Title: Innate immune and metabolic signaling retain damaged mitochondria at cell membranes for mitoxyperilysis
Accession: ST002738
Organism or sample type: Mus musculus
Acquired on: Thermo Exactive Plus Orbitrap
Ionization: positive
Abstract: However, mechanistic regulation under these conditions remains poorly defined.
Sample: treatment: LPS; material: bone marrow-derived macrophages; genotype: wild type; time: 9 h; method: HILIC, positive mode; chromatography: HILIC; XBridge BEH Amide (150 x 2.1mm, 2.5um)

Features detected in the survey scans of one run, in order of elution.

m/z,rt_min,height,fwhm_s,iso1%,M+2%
200.1391,20.85,9.8e5,14,10,-
147.1127,20.85,8.1e5,14,-,-
242.6413,20.85,6.4e5,10,19,-
219.1468,20.85,5.3e5,17,-,-
262.1390,20.85,5.1e5,33,-,-
170.1286,20.85,3.8e5,58,-,-
795.2727,20.85,2.5e5,14,74,-
366.1383,20.89,1.1e6,17,-,-
111.0552,20.89,2.7e5,91,-,-
115.1229,20.89,2.2e5,21,-,-
108.0555,20.93,2.7e5,103,-,-
261.1550,20.97,3.1e6,14,10,-
244.1650,20.97,1.9e6,38,12,-
454.2021,21.01,3.0e6,9,19,-
625.3589,21.01,6.5e5,14,72,-
476.1841,21.01,5.6e5,9,-,-
885.8208,21.01,3.2e5,12,93,-
796.9039,21.01,3.0e5,14,71,-
346.2074,21.01,2.7e5,14,-,-
871.7800,21.09,7.7e5,10,125,-
440.1865,21.13,9.2e5,12,15,-
287.9793,21.13,2.6e5,63,-,-
829.0947,21.17,3.6e5,10,124,-
673.2744,21.29,4.0e5,7,-,-
659.2599,21.29,2.7e5,10,-,-
792.0738,21.33,1.3e6,10,75,-
791.9065,21.33,1.0e6,10,138,-
791.7395,21.33,5.0e5,7,-,-
795.7375,21.33,4.5e5,7,-,-
795.5701,21.33,4.2e5,7,103,-
796.0714,21.33,3.1e5,12,-,-
679.0640,21.33,2.8e5,7,-,-
312.1769,21.33,2.4e5,24,-,-
865.3074,21.37,3.4e5,12,81,-
770.7302,21.37,2.9e5,10,-,-
308.6306,21.41,2.3e6,10,26,-
616.2537,21.41,2.2e6,10,25,-
204.0864,21.41,9.8e5,12,-,-
586.2806,21.41,3.4e5,10,23,-
222.0967,21.41,3.2e5,12,-,-
293.6437,21.41,3.2e5,10,-,-
892.2871,21.45,2.3e6,12,32,10
870.3048,21.45,1.3e6,14,37,11
708.2530,21.45,4.7e5,12,32,-
602.2393,21.49,4.7e5,10,-,-
852.2939,21.49,2.5e5,12,42,-
196.0037,21.53,4.3e5,94,-,-
153.9788,21.57,7.2e5,53,-,-
215.0110,21.57,5.2e5,53,-,-
111.9843,21.57,4.1e5,53,-,-
239.1055,21.57,3.7e5,99,-,-
510.1933,21.57,3.6e5,17,39,-
673.2744,21.57,2.7e5,14,-,-
173.9846,21.62,3.0e6,53,4,-
114.9474,21.62,3.1e5,53,-,-
156.9747,21.62,2.9e5,51,-,-
562.1964,21.62,2.5e5,10,-,-
98.5119,21.62,2.4e5,51,-,-
226.1158,21.66,6.8e5,19,-,-
196.9506,21.66,4.3e5,55,-,-
132.9581,21.66,3.7e5,51,-,-
186.1235,21.66,3.6e5,17,-,-
129.1021,21.66,3.1e5,19,-,-
284.1709,21.66,3.0e5,22,-,-
528.1915,21.66,2.9e5,44,24,-
195.0052,21.66,2.7e5,53,-,-
382.1808,21.74,5.5e5,12,-,-
203.2228,21.82,2.5e6,15,10,-
129.1385,21.82,4.5e5,22,-,-
301.1860,21.82,3.1e5,15,-,-
796.8243,21.86,7.8e5,7,-,-
138.0549,21.86,7.7e5,12,-,-
204.0864,21.86,7.2e5,15,-,-
796.6238,21.86,5.9e5,7,-,-
870.3055,21.86,3.2e5,12,-,-
222.0968,21.86,2.6e5,7,-,-
272.1710,21.94,1.1e6,15,10,-
465.1753,21.94,2.8e5,15,-,-
544.2344,21.98,7.2e5,10,-,-
244.1650,22.02,1.6e6,12,11,-
250.0929,22.02,8.0e5,20,11,-
298.0960,22.02,5.6e5,22,12,-
136.0617,22.02,5.3e5,136,-,-
396.1966,22.02,4.8e5,10,-,-
320.0778,22.02,2.5e5,46,-,-
478.7847,22.06,2.9e5,12,48,-
282.1780,22.06,2.6e5,10,-,-
845.8613,22.10,5.3e5,7,-,-
629.8026,22.10,3.7e5,10,53,-
845.7606,22.10,3.1e5,10,-,-
246.1807,22.14,3.2e6,10,11,-
309.1647,22.14,5.4e5,34,13,-
845.9614,22.14,4.9e5,10,-,-
846.0614,22.14,4.7e5,10,-,-
846.1625,22.14,2.8e5,12,-,-
491.1840,22.18,6.1e5,10,-,-
357.2486,22.18,6.0e5,12,-,-
469.2020,22.18,5.4e5,10,-,-
210.9927,22.18,3.3e5,41,-,-
191.1136,22.18,2.5e5,24,-,-
196.9505,22.22,4.4e5,22,-,-
278.9530,22.22,3.3e5,17,-,-
128.9534,22.22,2.6e5,17,-,-
199.0010,22.26,1.2e6,152,9,39
193.9298,22.26,2.8e5,17,-,-
72.0807,22.30,1.5e6,14,-,-
154.9772,22.30,1.4e6,228,-,-
369.2484,22.30,1.1e6,9,17,-
183.1102,22.30,6.3e5,14,-,-
139.9878,22.30,2.4e5,94,-,-
118.0861,22.34,1.8e6,128,-,-
108.0735,22.34,8.2e5,231,-,-
124.0868,22.34,4.6e5,9,-,-
113.1072,22.34,2.7e5,344,-,-
189.1343,22.38,2.5e6,19,8,3
70.0651,22.38,1.8e6,7,7,-
175.1434,22.38,1.3e6,19,9,-
261.0524,22.38,7.6e5,21,11,46
357.1215,22.38,5.4e5,26,15,-
347.1364,22.38,3.2e5,16,-,-
191.0764,22.42,2.1e6,21,6,-
129.1021,22.42,2.0e6,19,8,20
116.0705,22.42,1.9e6,24,6,-
102.0912,22.42,1.6e6,24,-,-
99.0915,22.42,1.5e6,21,6,-
133.0970,22.42,1.5e6,24,7,-
128.0705,22.42,3.5e5,36,-,-
115.0865,22.42,3.3e5,28,-,-
85.0647,22.42,3.0e5,21,-,-
289.0527,22.42,3.0e5,21,-,-
371.2113,22.42,2.6e5,14,-,-
101.1072,22.42,2.4e5,19,-,-
158.0923,22.46,3.0e6,19,6,-
176.1158,22.46,3.0e6,24,7,-
70.0651,22.46,2.2e6,21,5,-
349.2295,22.46,8.1e5,19,14,-
157.1082,22.46,4.1e5,21,-,-
148.1096,22.46,4.1e5,14,-,-
179.0899,22.46,3.9e5,26,-,-
258.1919,22.46,3.3e5,19,-,-
219.0824,22.50,3.4e5,28,-,-
197.1006,22.54,2.8e6,24,-,-
112.0868,22.54,1.2e6,26,-,-
289.9796,22.54,3.8e5,193,-,-
146.1650,22.58,1.1e6,140,8,-
309.1646,22.58,9.4e5,22,13,-
367.1811,22.58,6.9e5,24,14,-
537.6603,22.62,7.0e5,7,-,-
146.0923,22.62,3.2e5,31,-,-
322.9917,22.74,3.5e5,126,-,-
347.1413,22.78,2.8e6,15,12,-
262.1277,22.78,6.5e5,17,-,-
163.1079,22.78,3.6e5,17,-,-
400.6568,22.86,2.4e5,24,-,-
509.1944,22.90,7.3e5,12,18,-
298.1864,22.90,2.8e5,22,-,-
128.9534,23.18,3.7e5,124,-,-
111.0916,23.34,9.6e5,192,-,-
142.9480,23.38,6.7e5,127,-,-
85.0759,23.43,2.0e6,98,4,-
101.0709,23.43,8.7e5,107,-,-
124.0868,23.43,5.2e5,46,-,-
164.9298,23.43,5.0e5,117,-,-
98.0712,23.43,3.6e5,56,-,-
128.1181,23.43,2.5e5,59,-,-
126.1025,23.75,3.5e5,80,-,-
157.0129,23.83,1.1e6,10,-,-
172.9877,24.04,5.7e5,201,-,-
83.0603,24.04,5.2e5,93,-,-
145.0970,24.04,4.3e5,115,-,-
103.0865,24.04,4.3e5,95,-,-
131.1178,24.65,1.3e6,10,-,-
187.1326,24.97,5.1e5,156,-,-
89.0708,24.97,2.2e5,93,-,-
191.1275,25.01,2.4e5,358,-,-
171.1013,25.13,2.5e5,260,-,-
161.0240,25.37,3.8e5,121,-,-
87.0440,25.50,1.5e6,349,3,-
157.0129,25.50,1.2e6,10,-,-
139.0023,25.50,1.1e6,10,-,-
95.0854,25.50,6.9e5,36,-,-
85.1010,25.50,5.1e5,10,-,-
71.0854,25.50,4.9e5,10,-,-
97.1010,25.50,3.1e5,10,-,-
69.0699,25.50,2.7e5,77,-,-
129.0179,25.50,2.2e5,17,-,-
344.1464,26.02,7.1e5,63,-,-
707.2615,26.02,2.5e5,63,-,-
685.2793,26.14,2.4e6,58,26,5
344.1416,26.14,5.2e5,60,-,-
263.1456,26.14,3.7e5,63,-,-
179.1065,26.14,3.1e5,1123,-,-
86.0599,26.22,3.4e5,624,-,-
176.0915,26.34,4.3e5,65,-,-
208.9905,26.62,3.0e5,123,-,-
72.0808,27.47,2.1e6,75,-,-
89.1072,27.47,6.0e5,53,-,-
179.0399,27.87,4.1e5,130,-,-
203.0693,27.91,2.7e5,135,-,-
242.0354,27.95,2.5e5,101,-,-
102.0091,27.95,2.5e5,125,-,-
203.0398,27.99,2.5e5,133,-,-
202.0558,28.03,1.1e6,130,13,-
82.0137,28.03,2.8e5,111,-,-
161.0295,28.07,3.5e6,137,-,-
183.0613,28.07,1.3e6,128,-,-
163.0270,28.07,4.7e5,130,-,-
185.0461,28.11,6.4e5,133,14,-
243.0194,28.15,4.6e5,91,-,-
286.0433,28.15,3.6e5,91,-,-
302.0562,28.19,4.5e5,79,-,-
261.0299,28.19,4.0e5,87,26,30
266.0353,28.23,6.6e5,94,22,-
173.1171,28.27,2.8e5,578,-,-
201.0718,28.31,1.9e6,140,7,-
245.1228,28.31,9.7e5,128,-,-
161.0462,28.31,8.4e5,137,-,-
103.0058,28.31,2.7e5,118,-,-
165.0507,28.35,2.8e6,125,13,14
143.0356,28.35,2.3e6,135,-,-
101.0083,28.35,1.7e6,142,-,-
284.0458,28.35,1.2e6,89,25,-
186.0428,28.35,7.7e5,120,-,-
82.9976,28.35,6.3e5,135,-,-
162.0303,28.35,4.2e5,125,-,-
185.0486,28.35,3.1e5,130,-,-
143.0188,28.43,3.5e6,111,12,13
125.0251,28.43,2.2e6,120,7,-
157.0129,28.43,1.2e6,10,-,-
109.1011,28.43,6.9e5,1018,-,-
82.5370,28.43,6.5e5,135,-,-
85.1010,28.43,4.6e5,10,-,-
71.0291,28.43,4.5e5,118,-,-
81.0698,28.43,4.4e5,121,-,-
97.0647,28.43,4.1e5,176,-,-
71.0854,28.43,4.0e5,10,-,-
225.0089,28.43,3.5e5,89,-,-
73.0283,28.43,3.3e5,19,-,-
97.1010,28.43,3.1e5,14,-,-
73.0648,28.43,2.4e5,125,-,-
119.0189,28.51,1.2e6,125,-,-
285.2417,28.95,4.8e5,261,13,-
263.1456,29.28,9.9e5,97,10,-
141.0909,29.36,4.2e5,1138,-,-
300.0233,29.56,2.5e5,188,-,-
240.9865,29.60,3.8e5,188,-,-
258.9969,29.72,3.4e5,193,-,-
165.1393,29.84,3.3e5,810,-,-
176.0229,30.49,9.7e5,367,-,-
155.1065,30.53,4.2e5,1145,-,-
116.9858,30.61,1.2e6,401,-,-
261.1003,30.61,4.7e5,360,-,-
159.0157,30.85,3.0e5,360,-,-
256.9639,31.01,5.2e5,227,-,-
210.9928,31.05,2.7e5,34,-,-
158.9964,31.13,1.7e6,152,-,-
177.0069,31.13,8.3e5,210,-,-
200.0228,31.13,7.6e5,215,-,-
180.9782,31.13,4.0e5,215,-,-
157.0858,31.69,2.7e5,1081,-,-
217.0492,31.73,4.6e5,408,-,-
139.0753,31.77,3.0e5,1123,-,-
153.0909,31.77,2.9e5,1142,-,-
157.9746,33.02,2.9e6,615,4,38
529.8896,33.02,9.7e5,51,30,-
177.9805,33.02,7.8e5,605,-,-
547.9004,33.02,7.3e5,51,28,-
133.9746,33.02,7.2e5,610,-,-
175.0011,33.02,5.1e5,509,-,-
199.0010,33.02,4.3e5,453,-,-
208.1806,33.02,3.4e5,17,-,-
116.9718,33.02,3.0e5,494,-,-
132.1018,33.02,2.6e5,336,-,-
175.9851,33.06,1.9e6,644,-,-
193.9956,33.06,2.6e5,646,-,-
259.2050,33.14,4.4e5,1155,-,-
135.9701,33.18,2.3e5,610,-,-
171.1014,34.39,2.6e5,842,-,-
169.0857,34.99,3.6e5,1138,-,-
84.0443,35.48,7.2e5,547,-,-
273.2206,36.00,2.8e5,1033,-,-
127.1116,36.73,2.6e5,1111,-,-
265.2519,37.06,3.4e5,955,22,-
295.2623,37.10,3.1e5,813,-,-
227.1790,37.26,2.5e5,1028,21,-
129.0909,37.38,2.7e5,1086,-,-
315.3077,37.46,8.6e5,953,-,-
298.2813,37.46,6.6e5,806,-,-
223.1113,37.46,2.6e5,1089,-,-
154.9773,37.58,7.2e5,153,-,-
245.1894,38.23,5.1e5,1190,23,-
102.0549,38.27,1.5e6,543,-,-
104.0705,38.27,2.6e5,690,-,-
119.0855,38.39,7.7e5,1004,-,-
231.1739,38.47,3.1e5,1190,-,-
139.1117,38.63,2.9e5,1106,-,-
297.2780,38.75,3.4e6,808,-,-
288.2889,38.75,1.7e6,538,-,-
269.2468,38.75,1.0e6,806,-,-
286.2733,38.75,6.5e5,690,-,-
272.2658,38.79,9.1e5,593,-,-
125.0960,39.52,4.1e5,1111,-,-
111.0804,39.56,3.9e5,1123,-,-
62.0488,39.81,3.1e5,687,-,-
165.1393,40.33,3.4e5,569,-,-
123.0803,40.41,3.6e5,1079,-,-
208.1905,40.57,8.2e5,594,-,-
143.1066,40.57,3.1e5,707,-,-
208.9906,40.81,3.1e5,327,-,-
168.9981,40.97,7.0e5,687,-,-
99.0440,40.97,4.9e5,543,-,-
61.0416,40.97,3.4e5,543,-,-
161.0240,41.01,4.1e5,463,-,-
101.0597,41.01,3.8e5,555,-,-
113.0596,41.05,4.6e5,1086,-,-
85.0647,41.05,2.8e5,707,-,-
312.2888,41.09,6.6e5,960,-,-
241.1582,41.13,3.0e5,1162,-,-
127.0753,41.17,3.4e5,1089,-,-
289.2922,41.17,3.3e5,494,-,-
125.0596,41.25,2.5e5,1089,-,-
99.0804,41.25,2.3e5,709,-,-
96.9951,41.49,2.4e5,378,-,-
61.0479,41.66,1.8e6,543,-,-
115.0753,41.66,5.5e5,557,-,-
74.0600,41.82,2.2e6,550,-,-
118.0862,41.82,2.0e6,550,5,-
161.0961,41.82,1.6e6,10,-,-
123.0440,41.82,6.4e5,10,-,-
203.1065,41.82,6.1e5,10,-,-
137.0597,41.82,6.0e5,10,-,-
87.0916,41.86,1.8e6,15,-,-
101.0709,41.86,1.5e6,17,-,-
119.0815,41.86,1.1e6,17,-,-
103.0865,41.86,7.1e5,17,-,-
75.0553,41.86,6.8e5,36,-,-
76.0393,41.86,4.9e5,41,-,-
226.1798,41.86,4.5e5,7,-,-
85.0760,41.90,2.9e6,19,4,-
83.0603,41.90,1.2e6,17,-,-
126.1025,41.90,5.6e5,15,-,-
128.1181,41.90,4.0e5,15,-,-
87.0553,41.90,2.9e5,15,-,-
114.0662,41.90,2.7e5,53,-,-
189.0576,41.94,1.1e6,15,-,-
165.0212,41.94,1.0e6,15,-,-
89.0708,41.94,6.4e5,19,-,-
147.0107,41.94,4.6e5,15,-,-
98.0712,41.94,4.2e5,15,-,-
271.2262,41.94,3.3e5,10,-,-
194.1174,41.94,3.3e5,10,-,-
253.2156,41.94,3.1e5,39,-,-
191.0733,41.94,3.0e5,12,-,-
279.2312,41.94,2.3e5,12,-,-
281.2468,41.98,2.7e5,10,-,-
123.1167,42.02,2.7e5,1021,-,-
123.0804,42.06,6.6e5,15,-,-
100.1120,42.06,4.2e5,15,-,-
121.1011,42.06,2.8e5,714,-,-
167.1064,42.06,2.8e5,1160,-,-
201.1596,42.06,2.7e5,10,-,-
137.0960,42.06,2.4e5,1021,-,-
181.1221,42.06,2.3e5,830,-,-
399.2496,42.10,1.4e6,12,20,-
276.1951,42.10,1.2e6,10,15,-
149.0597,42.10,8.8e5,12,-,-
111.1168,42.10,6.4e5,17,-,-
228.1954,42.10,3.6e5,12,-,-
171.1378,42.10,2.9e5,17,-,-
330.2630,42.10,2.8e5,12,-,-
142.1590,42.10,2.4e5,10,-,-
195.1379,42.10,2.3e5,36,-,-
291.2523,42.10,2.3e5,12,-,-
149.0233,42.14,2.5e6,15,8,-
199.1691,42.14,1.0e6,15,10,-
279.1584,42.14,8.9e5,12,18,-
158.1539,42.14,5.0e5,10,-,-
163.0755,42.14,3.9e5,12,-,-
304.2474,42.14,3.0e5,15,-,-
336.3099,42.14,2.9e5,12,-,-
388.3160,42.14,2.8e5,12,-,-
219.0471,42.18,9.7e5,12,12,-
290.2683,42.18,7.3e5,10,-,-
208.1694,42.18,4.9e5,10,-,-
205.0857,42.18,3.4e5,12,-,-
324.2160,42.18,3.4e5,12,-,-
236.0735,42.18,3.2e5,12,-,-
115.1229,42.18,3.2e5,66,-,-
209.1646,42.18,2.9e5,10,-,-
288.2526,42.22,2.7e5,15,-,-
199.0010,42.31,7.9e5,61,-,-
113.1072,42.31,4.7e5,49,-,-
200.9964,42.31,3.3e5,59,-,-
239.0811,42.31,3.3e5,10,-,-
111.0916,42.47,1.5e6,156,-,-
125.1073,42.47,1.2e6,22,8,-
239.1056,42.47,3.0e5,10,-,-
122.0963,42.55,2.7e6,10,7,-
154.9773,42.59,5.6e5,29,-,-
238.1909,42.75,7.0e5,12,10,-
